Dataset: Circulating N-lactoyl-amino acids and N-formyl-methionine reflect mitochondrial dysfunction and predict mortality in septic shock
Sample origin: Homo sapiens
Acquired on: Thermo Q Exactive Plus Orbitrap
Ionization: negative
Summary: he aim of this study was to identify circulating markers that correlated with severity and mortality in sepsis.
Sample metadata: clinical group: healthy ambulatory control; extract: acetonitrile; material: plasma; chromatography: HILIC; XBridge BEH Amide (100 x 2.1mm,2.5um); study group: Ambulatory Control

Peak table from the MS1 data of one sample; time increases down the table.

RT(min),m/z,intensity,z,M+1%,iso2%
8.96,567.939,4.1e4,-,-,-
8.98,477.939,3.2e4,-,-,-
9.00,191.032,4.1e4,-,-,-
9.00,293.998,4.1e4,-,-,-
9.02,425.998,2.6e5,1,18,-
9.02,294.994,1.4e5,-,-,-
9.02,590.005,4.5e4,-,-,-
9.02,583.912,3.3e4,-,-,-
9.02,86.001,3.3e4,-,-,-
9.02,625.971,3.2e4,-,-,-
9.05,200.986,1.8e5,-,-,-
9.05,191.029,1.1e5,-,-,-
9.05,300.005,5.9e4,-,-,-
9.05,372.971,3.0e4,-,-,-
9.07,190.036,1.9e5,-,-,-
9.07,483.946,3.7e4,-,-,-
9.07,288.950,3.2e4,-,-,-
9.07,103.920,3.2e4,-,-,-
9.09,191.011,1.2e5,-,-,-
9.09,343.973,1.2e5,-,-,-
9.09,508.001,9.6e4,-,-,-
9.11,191.027,1.1e5,-,-,-
9.11,344.013,9.0e4,-,-,-
9.11,242.873,5.3e4,-,-,-
9.11,191.109,3.7e4,-,-,-
9.15,190.933,3.2e4,-,-,-
9.15,344.212,2.9e4,-,-,-
9.17,461.965,1.2e5,-,-,-
9.17,122.025,6.3e4,-,-,-
9.17,688.997,5.9e4,-,-,-
9.17,116.983,3.6e4,-,-,-
9.17,504.012,3.5e4,-,-,-
9.19,191.011,1.0e5,-,-,-
9.22,463.954,1.5e5,-,-,-
9.24,273.891,1.1e5,-,-,-
9.26,191.012,1.1e5,-,-,-
9.26,234.872,7.8e4,-,-,-
9.28,237.871,9.3e4,-,-,-
9.30,119.035,6.8e5,-,-,-
9.34,162.893,3.0e4,-,-,-
9.37,242.985,3.4e4,-,-,-
9.39,274.891,3.2e4,-,-,-
9.39,190.930,2.8e4,-,-,-
9.45,236.870,5.1e4,-,-,-
9.47,105.047,5.7e4,-,-,-
9.47,239.872,5.0e4,-,-,-
9.52,118.952,3.7e4,-,-,-
9.65,276.950,3.7e4,-,-,-
9.67,78.959,3.8e5,-,-,-
9.67,191.013,5.5e4,-,-,-
9.71,172.950,3.1e4,-,-,-
9.97,172.951,3.0e4,-,-,-
10.23,173.957,4.5e5,-,-,-
10.23,344.959,4.2e4,-,-,-
10.27,260.976,2.0e5,-,-,-
10.27,328.984,7.9e4,-,-,-
10.27,278.987,3.0e4,-,-,-
10.38,410.988,3.1e4,-,-,-
10.40,258.921,4.9e4,-,-,-
10.40,172.950,3.4e4,-,-,-
10.49,340.924,3.6e4,-,-,-
10.49,172.950,3.3e4,-,-,-
10.54,345.015,5.9e4,-,-,-
10.60,91.030,1.8e5,-,-,-
10.67,282.958,1.7e5,-,-,-
10.71,172.950,3.0e4,-,-,-
10.73,247.990,5.0e4,-,-,-
10.80,122.025,5.6e4,-,-,-
10.84,166.984,6.8e5,-,-,-
10.99,91.030,1.7e5,-,-,-
10.99,387.027,4.1e4,-,-,-
11.02,223.020,2.0e5,-,-,-
11.06,305.023,1.1e5,-,-,-
11.08,122.025,5.5e4,-,-,-
11.10,298.932,9.0e4,-,-,-
11.10,246.950,4.3e4,-,-,-
11.10,360.935,3.9e4,-,-,-
11.13,364.961,7.5e4,-,-,-
11.17,278.932,5.0e4,-,-,-
11.19,172.952,3.5e4,-,-,-
11.21,272.883,2.2e5,-,-,-
11.26,256.950,5.0e4,-,-,-
11.34,178.973,4.7e5,-,-,-
11.34,192.911,7.4e4,-,-,-
11.34,446.964,2.9e4,-,-,-
11.37,174.947,3.2e5,-,-,-
11.37,195.906,2.3e5,1,10,-
11.37,91.030,1.5e5,-,-,-
11.39,380.935,4.6e4,-,-,-
11.41,350.861,4.4e4,-,-,-
11.43,91.030,1.6e5,-,-,-
11.43,122.025,5.6e4,-,-,-
11.43,234.914,5.0e4,-,-,-
11.45,273.883,5.0e4,-,-,-
11.47,191.013,3.3e4,-,-,-
11.50,194.947,7.3e4,-,-,-
11.54,78.959,3.4e5,-,-,-
11.54,191.011,3.6e4,-,-,-
11.58,122.025,5.0e4,-,-,-
11.61,216.929,8.4e4,-,-,-
11.69,91.030,1.4e5,-,-,-
11.72,171.103,2.9e4,-,-,-
11.74,176.936,2.9e4,-,-,-
11.76,91.030,1.4e5,-,-,-
11.78,119.035,6.4e5,-,-,-
11.80,252.924,8.6e4,-,-,-
11.96,83.025,5.0e5,-,-,-
11.98,91.030,1.4e5,-,-,-
12.09,90.028,4.4e4,-,-,-
12.15,119.035,5.9e5,-,-,-
12.24,143.916,1.6e5,-,-,-
12.68,116.929,7.7e5,-,-,-
12.68,119.035,5.6e5,-,-,-
12.84,91.030,1.1e5,-,-,-
12.92,173.957,4.6e5,-,-,-
12.92,91.030,1.2e5,-,-,-
13.01,101.061,5.3e5,-,-,-
13.03,91.030,1.2e5,-,-,-
13.17,173.957,5.1e5,-,-,-
13.19,119.035,5.8e5,-,-,-
13.19,166.984,5.7e5,-,-,-
13.32,119.035,5.9e5,-,-,-
13.34,83.025,4.2e5,-,-,-
13.37,101.061,5.2e5,-,-,-
13.41,195.913,3.0e4,-,-,-
13.54,91.030,1.2e5,-,-,-
13.56,173.957,5.8e5,-,-,-
13.65,166.984,6.3e5,-,-,-
13.78,91.030,1.2e5,-,-,-
13.78,351.869,3.7e4,-,-,-
13.85,173.957,6.0e5,-,-,-
13.98,135.030,4.5e4,-,-,-
13.98,130.061,4.2e4,-,-,-
14.05,166.984,7.6e5,-,-,-
14.05,173.957,6.6e5,-,-,-
14.07,116.929,7.2e5,-,-,-
14.07,370.869,8.3e4,-,-,-
14.09,273.891,1.3e5,-,-,-
14.09,467.141,5.7e4,1,24,-
14.09,364.889,4.6e4,1,26,-
14.09,274.891,3.3e4,-,-,-
14.11,293.176,3.9e5,1,17,-
14.11,255.881,5.2e4,-,-,-
14.16,185.155,3.0e4,-,-,-
14.18,122.025,7.0e4,-,-,-
14.20,234.976,2.4e5,-,-,-
14.20,265.148,1.8e5,-,-,-
14.20,220.971,1.2e5,-,-,-
14.20,237.871,1.1e5,-,-,-
14.20,236.971,6.8e4,-,-,-
14.20,297.153,6.4e4,-,-,-
14.20,316.980,3.7e4,-,-,-
14.20,268.942,3.7e4,-,-,-
14.20,162.893,3.1e4,-,-,-
14.20,160.893,3.0e4,-,-,-
14.22,173.957,6.9e5,-,-,-
14.22,325.184,2.3e5,-,-,-
14.22,311.169,1.8e5,-,-,-
14.22,227.202,1.3e5,-,-,-
14.22,241.217,8.1e4,-,-,-
14.22,344.006,7.5e4,-,-,-
14.22,246.958,5.7e4,-,-,-
14.22,236.870,5.4e4,-,-,-
14.22,271.228,4.2e4,-,-,-
14.22,297.244,4.2e4,-,-,-
14.22,217.003,3.4e4,-,-,-
14.24,120.057,1.1e5,-,-,-
14.24,339.200,1.0e5,-,-,-
14.24,72.993,1.0e5,-,-,-
14.24,281.249,9.0e4,-,-,-
14.24,168.981,7.8e4,-,-,-
14.24,116.025,6.7e4,-,-,-
14.24,269.249,6.4e4,-,-,-
14.24,226.951,4.7e4,-,-,-
14.27,118.041,1.7e5,-,-,-
14.27,352.213,1.4e5,1,27,-
14.27,130.041,1.3e5,-,-,-
14.27,134.047,8.4e4,-,-,-
14.27,144.057,7.0e4,-,-,-
14.27,132.057,6.6e4,-,-,-
14.27,235.121,6.2e4,-,-,-
14.27,292.192,4.8e4,-,-,-
14.27,221.155,4.1e4,-,-,-
14.27,181.052,3.6e4,-,-,-
14.27,117.046,3.6e4,-,-,-
14.29,119.035,6.9e5,-,-,-
14.29,142.041,8.8e4,-,-,-
14.29,222.968,5.5e4,-,-,-
14.29,156.057,4.4e4,-,-,-
14.31,228.005,6.1e4,1,20,-
14.31,172.950,5.7e4,-,-,-
14.33,252.979,5.6e4,-,-,-
14.33,293.945,4.0e4,-,-,-
14.35,305.927,3.9e4,-,-,-
14.38,244.961,1.3e5,-,-,-
14.40,173.957,8.0e5,-,-,-
14.40,227.005,6.7e5,1,3,8
14.40,304.928,1.7e5,-,-,-
14.40,391.289,8.4e4,-,-,-
14.40,122.025,6.9e4,-,-,-
14.40,214.969,4.0e4,-,-,-
14.44,167.983,1.2e5,-,-,-
14.44,233.978,9.9e4,-,-,-
14.44,74.025,6.2e4,-,-,-
14.44,330.990,3.9e4,-,-,-
14.44,294.943,3.5e4,-,-,-
14.46,292.946,2.7e5,-,-,-
14.46,285.989,8.2e4,-,-,-
14.46,156.944,7.6e4,-,-,-
14.46,262.955,7.5e4,-,-,-
14.46,329.030,7.5e4,-,-,-
14.46,286.974,4.8e4,-,-,-
14.46,302.948,3.7e4,-,-,-
14.46,358.946,3.4e4,-,-,-
14.48,181.009,4.0e5,-,-,-
14.48,122.025,6.7e4,-,-,-
14.48,328.984,4.7e4,-,-,-
14.51,174.962,1.2e5,-,-,-
14.51,336.964,7.1e4,-,-,-
14.51,351.012,3.8e4,-,-,-
14.51,167.987,3.0e4,-,-,-
14.53,246.981,1.7e5,-,-,-
14.53,164.012,4.1e4,-,-,-
14.53,189.089,3.5e4,-,-,-
14.55,196.984,4.1e4,-,-,-
14.70,313.053,9.4e4,1,24,-
14.70,257.016,8.5e4,-,-,-
14.70,190.036,4.3e4,-,-,-
14.72,248.987,1.0e5,-,-,-
14.72,374.328,8.0e4,1,28,-
14.72,291.084,6.7e4,-,-,-
14.72,293.891,6.7e4,-,-,-
14.72,350.861,4.6e4,-,-,-
14.72,381.977,4.4e4,-,-,-
14.72,376.307,3.5e4,-,-,-
14.72,268.998,3.0e4,-,-,-
14.74,172.966,6.1e4,-,-,-
14.76,414.876,4.9e4,-,-,-
14.79,287.912,4.6e4,-,-,-
14.81,239.872,5.8e4,-,-,-
14.81,160.893,4.0e4,-,-,-
14.81,136.936,3.9e4,-,-,-
14.83,174.955,5.6e5,-,-,-
14.83,310.902,4.6e5,-,-,-
14.83,256.961,1.8e5,-,-,-
14.83,240.871,1.5e5,-,-,-
14.83,233.924,1.4e5,-,-,-
14.83,237.871,1.1e5,-,-,-
14.83,234.872,9.9e4,-,-,-
14.83,238.870,9.8e4,-,-,-
14.83,311.902,9.7e4,-,-,-
14.83,198.991,8.3e4,-,-,-
14.83,348.935,7.6e4,-,-,-
14.83,167.021,6.2e4,-,-,-
14.83,236.871,6.2e4,-,-,-
14.83,211.931,4.5e4,-,-,-
14.83,162.893,4.2e4,-,-,-
14.83,318.848,3.8e4,-,-,-
14.83,316.847,3.4e4,-,-,-
14.85,254.961,3.4e5,-,-,-
14.85,292.892,3.2e5,-,-,-
14.85,286.912,2.7e5,-,-,-
14.85,250.982,1.4e5,-,-,-
14.85,234.922,9.4e4,-,-,-
14.85,242.873,6.2e4,-,-,-
14.85,294.888,4.8e4,-,-,-
14.85,178.984,4.1e4,-,-,-
14.85,212.929,3.3e4,-,-,-
14.87,173.957,8.4e5,-,-,-
14.87,288.909,1.2e5,-,-,-
14.87,197.994,1.1e5,1,14,-
14.87,74.025,6.9e4,-,-,-
14.87,276.943,6.0e4,-,-,-
14.87,474.843,4.6e4,1,39,-
14.87,175.954,3.0e4,-,-,-
14.87,478.868,3.0e4,-,-,-
14.87,374.895,3.0e4,-,-,-
14.87,257.960,2.9e4,-,-,-
14.89,155.947,1.2e5,-,-,-
14.89,334.939,6.8e4,-,-,-
14.89,312.899,5.9e4,-,-,-
14.89,172.964,5.0e4,-,-,-
14.92,338.895,6.9e4,-,-,-
14.92,396.865,5.6e4,-,-,-
14.92,270.935,5.3e4,-,-,-
14.92,419.901,3.8e4,-,-,-
14.92,255.960,3.4e4,-,-,-
14.96,440.885,4.3e4,-,-,-
15.05,418.902,1.4e5,-,-,-
15.05,74.025,7.0e4,-,-,-
15.05,417.905,3.7e4,-,-,-
15.07,122.025,7.4e4,-,-,-
15.13,256.920,4.2e4,-,-,-
